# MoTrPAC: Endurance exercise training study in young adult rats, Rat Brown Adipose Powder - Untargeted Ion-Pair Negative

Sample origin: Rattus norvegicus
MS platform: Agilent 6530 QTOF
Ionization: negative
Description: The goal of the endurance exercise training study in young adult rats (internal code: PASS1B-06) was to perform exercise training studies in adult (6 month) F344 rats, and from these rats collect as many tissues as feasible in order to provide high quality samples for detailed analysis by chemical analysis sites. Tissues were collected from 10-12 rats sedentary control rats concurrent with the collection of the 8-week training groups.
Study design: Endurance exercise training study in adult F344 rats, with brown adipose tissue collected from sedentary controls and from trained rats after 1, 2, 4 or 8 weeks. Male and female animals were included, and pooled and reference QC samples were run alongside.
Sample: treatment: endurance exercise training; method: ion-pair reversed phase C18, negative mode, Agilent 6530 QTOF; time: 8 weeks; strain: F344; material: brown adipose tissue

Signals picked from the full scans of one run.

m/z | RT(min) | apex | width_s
481.022 | 13.22 | 3.5e3 | 40
467.018 | 13.22 | 3.5e3 | 20
445.012 | 13.22 | 3.1e3 | 36
401.005 | 13.22 | 2.8e3 | 43
560.028 | 13.22 | 2.4e3 | 38
541.019 | 13.24 | 4.0e3 | 10
743.033 | 13.24 | 3.6e3 | 8
833.045 | 13.24 | 2.9e3 | 21
453.009 | 13.24 | 2.8e3 | 36
459.008 | 13.24 | 2.7e3 | 20
582.030 | 13.24 | 2.6e3 | 15
664.040 | 13.24 | 2.6e3 | 9
859.049 | 13.24 | 2.6e3 | 21
640.040 | 13.24 | 2.4e3 | 21
577.029 | 13.25 | 4.4e3 | 58
515.024 | 13.25 | 4.0e3 | 28
499.017 | 13.25 | 3.9e3 | 26
455.011 | 13.25 | 3.6e3 | 14
495.018 | 13.25 | 3.4e3 | 13
451.012 | 13.25 | 3.3e3 | 20
467.009 | 13.25 | 3.0e3 | 24
419.007 | 13.25 | 3.0e3 | 23
826.028 | 13.25 | 2.5e3 | 33
518.011 | 13.25 | 2.5e3 | 8
569.023 | 13.27 | 6.7e3 | 42
619.030 | 13.27 | 5.5e3 | 16
551.026 | 13.27 | 5.4e3 | 45
559.025 | 13.27 | 4.8e3 | 19
561.022 | 13.27 | 4.4e3 | 30
477.015 | 13.27 | 3.2e3 | 32
574.032 | 13.27 | 2.7e3 | 33
447.008 | 13.27 | 2.5e3 | 29
530.024 | 13.27 | 2.4e3 | 40
879.052 | 13.27 | 2.4e3 | 40
851.047 | 13.27 | 2.4e3 | 16
659.035 | 13.29 | 5.7e3 | 42
567.022 | 13.29 | 4.3e3 | 25
529.024 | 13.29 | 4.0e3 | 31
507.024 | 13.29 | 3.4e3 | 36
479.012 | 13.29 | 3.2e3 | 28
638.037 | 13.29 | 2.6e3 | 17
583.028 | 13.30 | 6.1e3 | 41
623.028 | 13.30 | 5.1e3 | 25
565.028 | 13.30 | 5.0e3 | 35
511.013 | 13.30 | 4.3e3 | 27
517.016 | 13.30 | 4.3e3 | 43
471.010 | 13.30 | 3.4e3 | 38
580.037 | 13.30 | 3.1e3 | 12
592.035 | 13.30 | 2.6e3 | 57
590.028 | 13.30 | 2.6e3 | 15
606.024 | 13.30 | 2.5e3 | 9
647.028 | 13.32 | 6.1e3 | 33
721.038 | 13.32 | 5.8e3 | 48
547.024 | 13.32 | 4.9e3 | 59
653.036 | 13.32 | 4.7e3 | 32
553.017 | 13.32 | 4.4e3 | 17
539.019 | 13.32 | 3.5e3 | 16
614.030 | 13.32 | 3.4e3 | 50
439.008 | 13.32 | 3.0e3 | 29
463.007 | 13.32 | 2.9e3 | 33
425.003 | 13.32 | 2.5e3 | 25
413.002 | 13.32 | 2.4e3 | 25
867.057 | 13.32 | 2.4e3 | 40
309.101 | 13.34 | 9.9e3 | 5
647.036 | 13.34 | 5.4e3 | 32
691.036 | 13.34 | 5.3e3 | 61
573.017 | 13.34 | 4.9e3 | 45
607.031 | 13.34 | 4.8e3 | 45
705.044 | 13.34 | 4.7e3 | 24
679.038 | 13.34 | 4.3e3 | 24
545.015 | 13.34 | 4.2e3 | 38
797.046 | 13.34 | 4.1e3 | 56
787.050 | 13.34 | 4.1e3 | 25
539.012 | 13.34 | 3.8e3 | 31
835.050 | 13.34 | 3.8e3 | 44
475.010 | 13.34 | 3.8e3 | 25
501.014 | 13.34 | 3.6e3 | 19
610.033 | 13.34 | 3.1e3 | 10
845.054 | 13.34 | 2.9e3 | 32
616.036 | 13.34 | 2.9e3 | 31
431.005 | 13.34 | 2.7e3 | 8
570.025 | 13.34 | 2.6e3 | 22
435.005 | 13.34 | 2.4e3 | 25
515.016 | 13.35 | 5.4e3 | 22
611.029 | 13.35 | 5.0e3 | 38
585.024 | 13.35 | 4.5e3 | 39
591.032 | 13.35 | 4.5e3 | 41
805.048 | 13.35 | 4.4e3 | 45
527.013 | 13.35 | 4.2e3 | 30
525.020 | 13.35 | 3.3e3 | 43
469.014 | 13.35 | 3.2e3 | 9
358.198 | 13.35 | 3.1e3 | 7
628.037 | 13.35 | 2.9e3 | 22
604.035 | 13.35 | 2.7e3 | 22
550.015 | 13.35 | 2.6e3 | 21
863.057 | 13.35 | 2.4e3 | 43
407.005 | 13.35 | 2.4e3 | 38
633.030 | 13.37 | 6.0e3 | 51
657.035 | 13.37 | 5.7e3 | 34
645.030 | 13.37 | 5.7e3 | 60
491.007 | 13.37 | 4.2e3 | 23
699.038 | 13.37 | 4.1e3 | 29
731.040 | 13.37 | 4.1e3 | 16
529.016 | 13.37 | 3.9e3 | 22
503.014 | 13.37 | 3.6e3 | 12
457.005 | 13.37 | 3.2e3 | 16
493.010 | 13.37 | 3.2e3 | 29
584.029 | 13.37 | 2.7e3 | 51
629.028 | 13.39 | 5.7e3 | 43
711.035 | 13.39 | 5.5e3 | 49
597.029 | 13.39 | 5.4e3 | 35
579.025 | 13.39 | 5.2e3 | 18
773.043 | 13.39 | 5.1e3 | 51
508.251 | 13.39 | 4.1e3 | 5
821.050 | 13.39 | 3.5e3 | 28
728.043 | 13.39 | 3.1e3 | 40
861.055 | 13.39 | 2.7e3 | 55
530.234 | 13.39 | 2.6e3 | 4
847.047 | 13.39 | 2.4e3 | 32
601.028 | 13.40 | 6.6e3 | 35
613.025 | 13.40 | 5.6e3 | 53
563.024 | 13.40 | 5.4e3 | 61
565.018 | 13.40 | 5.3e3 | 28
707.037 | 13.40 | 5.1e3 | 46
737.040 | 13.40 | 5.0e3 | 49
533.010 | 13.40 | 4.8e3 | 30
753.040 | 13.40 | 4.7e3 | 26
531.020 | 13.40 | 4.7e3 | 67
639.035 | 13.40 | 4.6e3 | 42
575.025 | 13.40 | 4.5e3 | 64
809.041 | 13.40 | 3.8e3 | 26
596.034 | 13.40 | 3.3e3 | 42
843.053 | 13.40 | 3.1e3 | 41
831.052 | 13.40 | 3.0e3 | 39
718.039 | 13.40 | 2.8e3 | 9
746.047 | 13.40 | 2.5e3 | 18
871.047 | 13.40 | 2.5e3 | 12
433.007 | 13.40 | 2.4e3 | 16
430.997 | 13.40 | 2.4e3 | 13
619.023 | 13.42 | 6.7e3 | 31
581.024 | 13.42 | 6.4e3 | 54
615.027 | 13.42 | 5.8e3 | 58
759.038 | 13.42 | 5.7e3 | 49
599.022 | 13.42 | 5.6e3 | 54
555.015 | 13.42 | 5.6e3 | 41
523.009 | 13.42 | 5.5e3 | 46
597.019 | 13.42 | 5.5e3 | 25
723.038 | 13.42 | 5.3e3 | 49
627.027 | 13.42 | 5.2e3 | 24
625.032 | 13.42 | 5.2e3 | 43
777.039 | 13.42 | 4.9e3 | 50
595.027 | 13.42 | 4.9e3 | 59
749.044 | 13.42 | 4.9e3 | 47
703.038 | 13.42 | 4.9e3 | 53
789.043 | 13.42 | 4.8e3 | 38
791.044 | 13.42 | 4.5e3 | 47
557.027 | 13.42 | 4.1e3 | 37
571.021 | 13.42 | 4.0e3 | 40
666.035 | 13.42 | 3.9e3 | 30
823.048 | 13.42 | 3.8e3 | 51
827.049 | 13.42 | 3.6e3 | 48
869.061 | 13.42 | 3.0e3 | 45
451.005 | 13.42 | 3.0e3 | 21
568.017 | 13.42 | 2.8e3 | 16
873.057 | 13.42 | 2.8e3 | 33
622.034 | 13.42 | 2.5e3 | 32
587.019 | 13.44 | 6.7e3 | 40
725.037 | 13.44 | 5.8e3 | 43
693.035 | 13.44 | 5.8e3 | 42
713.030 | 13.44 | 5.6e3 | 51
709.036 | 13.44 | 5.5e3 | 57
649.025 | 13.44 | 5.4e3 | 52
673.034 | 13.44 | 5.3e3 | 40
549.019 | 13.44 | 5.2e3 | 58
627.032 | 13.44 | 5.1e3 | 47
641.035 | 13.44 | 4.9e3 | 35
719.041 | 13.44 | 4.9e3 | 30
635.028 | 13.44 | 4.9e3 | 55
609.029 | 13.44 | 4.6e3 | 68
807.047 | 13.44 | 4.5e3 | 44
761.042 | 13.44 | 4.4e3 | 50
779.047 | 13.44 | 4.2e3 | 27
541.011 | 13.44 | 4.1e3 | 25
819.048 | 13.44 | 3.9e3 | 39
489.011 | 13.44 | 3.5e3 | 27
658.040 | 13.44 | 3.2e3 | 26
660.038 | 13.44 | 3.0e3 | 46
437.001 | 13.44 | 2.6e3 | 14
859.061 | 13.44 | 2.5e3 | 35
459.008 | 13.44 | 2.5e3 | 13
853.051 | 13.44 | 2.5e3 | 26
624.040 | 13.44 | 2.5e3 | 30
552.025 | 13.44 | 2.4e3 | 45
669.029 | 13.45 | 6.8e3 | 43
769.216 | 13.45 | 6.1e3 | 5
683.033 | 13.45 | 6.0e3 | 45
605.020 | 13.45 | 5.7e3 | 54
854.193 | 13.45 | 5.6e3 | 4
733.037 | 13.45 | 5.6e3 | 48
663.028 | 13.45 | 5.5e3 | 50
617.027 | 13.45 | 5.3e3 | 40
655.033 | 13.45 | 5.2e3 | 41
735.047 | 13.45 | 4.6e3 | 28
458.239 | 13.45 | 4.5e3 | 5
589.024 | 13.45 | 4.5e3 | 12
795.044 | 13.45 | 4.3e3 | 46
521.019 | 13.45 | 4.2e3 | 44
799.054 | 13.45 | 4.0e3 | 27
543.021 | 13.45 | 4.0e3 | 24
817.050 | 13.45 | 3.7e3 | 44
628.039 | 13.45 | 3.6e3 | 10
634.035 | 13.45 | 3.6e3 | 29
646.032 | 13.45 | 3.3e3 | 58
847.056 | 13.45 | 2.9e3 | 24
566.028 | 13.45 | 2.9e3 | 27
841.050 | 13.45 | 2.9e3 | 57
534.023 | 13.45 | 2.7e3 | 47
520.013 | 13.45 | 2.5e3 | 23
684.238 | 13.47 | 9.0e3 | 6
715.037 | 13.47 | 6.0e3 | 43
675.034 | 13.47 | 5.7e3 | 48
771.043 | 13.47 | 5.1e3 | 50
591.019 | 13.47 | 5.1e3 | 23
689.036 | 13.47 | 4.9e3 | 49
745.030 | 13.47 | 4.9e3 | 18
765.042 | 13.47 | 4.8e3 | 46
775.042 | 13.47 | 4.2e3 | 47
559.018 | 13.47 | 4.1e3 | 11
801.046 | 13.47 | 4.1e3 | 47
811.053 | 13.47 | 3.7e3 | 30
815.051 | 13.47 | 3.6e3 | 41
833.052 | 13.47 | 3.5e3 | 31
939.171 | 13.47 | 3.5e3 | 5
821.040 | 13.47 | 3.4e3 | 34
1109.123 | 13.47 | 3.2e3 | 4
849.052 | 13.47 | 3.1e3 | 39
582.025 | 13.47 | 3.0e3 | 26
892.211 | 13.47 | 3.0e3 | 6
1024.149 | 13.47 | 2.8e3 | 5
768.052 | 13.47 | 2.5e3 | 44
865.054 | 13.47 | 2.5e3 | 52
578.029 | 13.47 | 2.4e3 | 24
637.023 | 13.49 | 6.0e3 | 48
701.032 | 13.49 | 5.7e3 | 49
667.029 | 13.49 | 5.3e3 | 52
643.031 | 13.49 | 5.2e3 | 57
555.354 | 13.49 | 5.2e3 | 5
747.041 | 13.49 | 5.1e3 | 41
717.038 | 13.49 | 4.4e3 | 51
793.053 | 13.49 | 4.1e3 | 16
753.046 | 13.49 | 4.1e3 | 29
837.052 | 13.49 | 3.8e3 | 45
626.032 | 13.49 | 3.4e3 | 50
674.042 | 13.49 | 3.4e3 | 38
648.032 | 13.49 | 3.3e3 | 50
680.039 | 13.49 | 2.9e3 | 44
608.033 | 13.49 | 2.8e3 | 45
780.045 | 13.49 | 2.7e3 | 22
516.013 | 13.49 | 2.5e3 | 17
700.043 | 13.49 | 2.4e3 | 28
316.921 | 13.50 | 1.1e4 | 80
651.029 | 13.50 | 7.0e3 | 49
727.033 | 13.50 | 6.8e3 | 52
681.028 | 13.50 | 5.1e3 | 58
751.041 | 13.50 | 4.5e3 | 52
785.048 | 13.50 | 4.5e3 | 50
763.039 | 13.50 | 4.2e3 | 48
603.019 | 13.50 | 4.2e3 | 20
678.041 | 13.50 | 3.7e3 | 37
825.050 | 13.50 | 3.4e3 | 43
670.039 | 13.50 | 3.3e3 | 37
654.042 | 13.50 | 2.8e3 | 39
483.007 | 13.50 | 2.7e3 | 27
839.047 | 13.50 | 2.6e3 | 30
774.049 | 13.50 | 2.6e3 | 46
550.010 | 13.50 | 2.4e3 | 23
697.036 | 13.52 | 6.4e3 | 45
665.034 | 13.52 | 5.8e3 | 39
671.036 | 13.52 | 5.4e3 | 60
659.028 | 13.52 | 5.0e3 | 26
745.036 | 13.52 | 4.7e3 | 24
767.045 | 13.52 | 4.3e3 | 44
678.035 | 13.52 | 3.4e3 | 31
829.053 | 13.52 | 3.3e3 | 24
598.031 | 13.52 | 3.2e3 | 26
521.007 | 13.52 | 3.0e3 | 23
612.032 | 13.52 | 3.0e3 | 37
839.058 | 13.52 | 3.0e3 | 21
790.050 | 13.52 | 2.9e3 | 42
851.056 | 13.52 | 2.7e3 | 23
808.052 | 13.52 | 2.4e3 | 15
783.054 | 13.54 | 4.3e3 | 38
769.046 | 13.54 | 4.3e3 | 50
628.030 | 13.54 | 3.5e3 | 35
788.051 | 13.54 | 2.8e3 | 49
596.027 | 13.54 | 2.7e3 | 17
756.056 | 13.54 | 2.6e3 | 10
871.062 | 13.54 | 2.4e3 | 19
580.025 | 13.54 | 2.4e3 | 14
687.036 | 13.55 | 5.2e3 | 35
527.298 | 13.55 | 5.1e3 | 5
735.039 | 13.55 | 4.5e3 | 14
464.301 | 13.55 | 4.3e3 | 4
712.042 | 13.55 | 2.8e3 | 52
776.044 | 13.55 | 2.6e3 | 29
778.045 | 13.55 | 2.6e3 | 42
800.045 | 13.55 | 2.4e3 | 7
845.063 | 13.55 | 2.4e3 | 13
695.032 | 13.57 | 6.3e3 | 47
661.032 | 13.57 | 5.4e3 | 49
729.038 | 13.57 | 5.2e3 | 47
779.042 | 13.57 | 4.8e3 | 35
705.038 | 13.57 | 4.7e3 | 40
585.013 | 13.57 | 4.4e3 | 19
813.048 | 13.57 | 3.7e3 | 53
644.036 | 13.57 | 3.3e3 | 39
758.048 | 13.57 | 3.0e3 | 42
762.049 | 13.57 | 2.8e3 | 43
750.046 | 13.57 | 2.6e3 | 5
416.277 | 13.57 | 2.5e3 | 5
741.040 | 13.59 | 5.8e3 | 52
699.027 | 13.59 | 5.5e3 | 28
716.046 | 13.59 | 4.0e3 | 38
623.019 | 13.59 | 3.9e3 | 13
809.048 | 13.59 | 3.8e3 | 29
706.042 | 13.59 | 3.7e3 | 46
632.026 | 13.59 | 3.4e3 | 43
784.053 | 13.59 | 2.9e3 | 27
764.047 | 13.59 | 2.9e3 | 40
855.053 | 13.59 | 2.8e3 | 49
487.005 | 13.59 | 2.5e3 | 14
510.129 | 13.60 | 8.7e3 | 5
532.111 | 13.60 | 6.9e3 | 5
787.046 | 13.60 | 6.2e3 | 31
739.040 | 13.60 | 5.5e3 | 48
743.041 | 13.60 | 5.1e3 | 37
731.031 | 13.60 | 5.0e3 | 36
617.087 | 13.60 | 4.8e3 | 7
755.044 | 13.60 | 4.7e3 | 50
607.021 | 13.60 | 4.2e3 | 19
621.025 | 13.60 | 3.9e3 | 10
664.034 | 13.60 | 3.6e3 | 21
724.043 | 13.60 | 3.1e3 | 48
872.035 | 13.60 | 3.0e3 | 4
698.046 | 13.60 | 3.0e3 | 41
686.040 | 13.60 | 2.8e3 | 45
757.039 | 13.62 | 4.9e3 | 47
781.045 | 13.62 | 4.3e3 | 45
577.017 | 13.62 | 3.8e3 | 8
720.043 | 13.62 | 3.5e3 | 38
708.041 | 13.62 | 3.4e3 | 47
507.007 | 13.62 | 3.3e3 | 33
722.044 | 13.62 | 3.3e3 | 47
557.015 | 13.62 | 3.1e3 | 20
748.048 | 13.62 | 3.0e3 | 44
157.123 | 13.62 | 3.0e3 | 6
772.050 | 13.62 | 2.9e3 | 52
800.058 | 13.62 | 2.9e3 | 37
738.048 | 13.62 | 2.7e3 | 40
481.001 | 13.62 | 2.7e3 | 17
786.054 | 13.62 | 2.7e3 | 44
398.995 | 13.62 | 2.4e3 | 11
664.354 | 13.62 | 2.3e3 | 9
445.199 | 13.64 | 6.3e3 | 4
617.015 | 13.64 | 4.2e3 | 19
688.039 | 13.64 | 3.4e3 | 25
692.043 | 13.64 | 3.0e3 | 53
760.047 | 13.64 | 2.9e3 | 20
668.029 | 13.64 | 2.9e3 | 28
700.036 | 13.64 | 2.8e3 | 21
679.033 | 13.65 | 5.9e3 | 27
655.017 | 13.65 | 4.8e3 | 23
687.022 | 13.65 | 4.8e3 | 21
696.039 | 13.65 | 3.5e3 | 47
515.010 | 13.65 | 2.6e3 | 10
473.267 | 13.65 | 2.5e3 | 6
601.019 | 13.67 | 5.6e3 | 15
430.292 | 13.67 | 3.8e3 | 6
505.004 | 13.67 | 2.9e3 | 13
624.025 | 13.67 | 2.9e3 | 15
489.003 | 13.67 | 2.5e3 | 10
836.055 | 13.67 | 2.3e3 | 25
1081.718 | 13.69 | 9.1e3 | 54
362.159 | 13.69 | 8.6e3 | 5
359.185 | 13.69 | 6.6e3 | 4
719.030 | 13.69 | 5.2e3 | 21
595.014 | 13.69 | 3.6e3 | 17
710.042 | 13.69 | 3.6e3 | 25
702.041 | 13.69 | 3.3e3 | 9
656.046 | 13.69 | 3.3e3 | 53
754.051 | 13.69 | 3.1e3 | 34
770.052 | 13.69 | 3.0e3 | 38
834.053 | 13.69 | 2.8e3 | 39
704.045 | 13.69 | 2.8e3 | 11
780.050 | 13.69 | 2.7e3 | 31
766.051 | 13.69 | 2.6e3 | 31
798.061 | 13.69 | 2.4e3 | 17
996.741 | 13.70 | 1.2e4 | 61
1166.696 | 13.70 | 7.3e3 | 17
756.047 | 13.70 | 3.5e3 | 34
